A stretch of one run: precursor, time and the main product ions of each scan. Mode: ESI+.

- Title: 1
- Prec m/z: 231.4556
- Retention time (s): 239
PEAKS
85.030 : 100

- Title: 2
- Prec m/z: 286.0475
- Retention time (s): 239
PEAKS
56.965 : 13
67.983 : 43
85.030 : 62
147.019 : 44
154.935 : 12
160.050 : 20
160.994 : 12
172.012 : 7
176.041 : 29
186.030 : 39
190.025 : 21
198.967 : 9
204.038 : 100
222.051 : 10

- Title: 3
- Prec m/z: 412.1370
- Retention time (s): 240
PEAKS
152.040 : 13
155.147 : 13
157.059 : 13
160.007 : 24
180.983 : 24
195.075 : 100
204.040 : 37
205.043 : 24
247.046 : 49
254.147 : 37
254.945 : 24
371.129 : 37
376.073 : 37
395.119 : 24

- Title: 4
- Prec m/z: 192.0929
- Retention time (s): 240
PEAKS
45.036 : 14
56.050 : 55
57.036 : 5
74.062 : 100
84.047 : 16
102.058 : 20

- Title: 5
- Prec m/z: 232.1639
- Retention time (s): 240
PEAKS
85.030 : 100

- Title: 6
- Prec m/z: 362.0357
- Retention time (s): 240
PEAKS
60.082 : 4
85.032 : 100

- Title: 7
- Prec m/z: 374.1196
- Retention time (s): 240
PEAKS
126.029 : 11
144.089 : 6
147.085 : 6
167.023 : 17
169.107 : 11
170.020 : 100
184.947 : 11
188.031 : 11
214.959 : 11
228.992 : 11
243.061 : 17
270.985 : 11
273.011 : 11
329.087 : 23

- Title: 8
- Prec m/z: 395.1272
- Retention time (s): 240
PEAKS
142.025 : 13
149.134 : 7
153.127 : 7
158.017 : 53
168.036 : 7
170.017 : 13
186.015 : 100
188.034 : 7
195.920 : 7
204.046 : 33
231.154 : 13
279.070 : 26
307.145 : 13
351.099 : 26

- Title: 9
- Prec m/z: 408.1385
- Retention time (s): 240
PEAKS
204.038 : 7
243.053 : 100
363.102 : 5

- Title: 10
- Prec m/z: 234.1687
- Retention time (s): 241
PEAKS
60.083 : 14
85.032 : 100
86.035 : 53
87.034 : 78
111.046 : 5
155.076 : 6

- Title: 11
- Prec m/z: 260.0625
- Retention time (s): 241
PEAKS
98.978 : 100

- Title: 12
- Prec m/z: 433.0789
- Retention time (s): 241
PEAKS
98.986 : 11
188.067 : 11
256.978 : 27
274.986 : 22
280.982 : 27
286.005 : 30
320.029 : 30
332.010 : 22
341.021 : 16
342.026 : 16
374.037 : 37
392.049 : 100
415.062 : 22
433.079 : 98

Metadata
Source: Homo sapiens
MS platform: ABI Sciex 6600 TripleTOF
Genotype: wild type
Material: breast cancer cells
Strain: MCF-7
Sample: chromatography: Reversed phase; ACQUITY UPLC BEH Amide (100 x 2.1mm,1.7um)
Project: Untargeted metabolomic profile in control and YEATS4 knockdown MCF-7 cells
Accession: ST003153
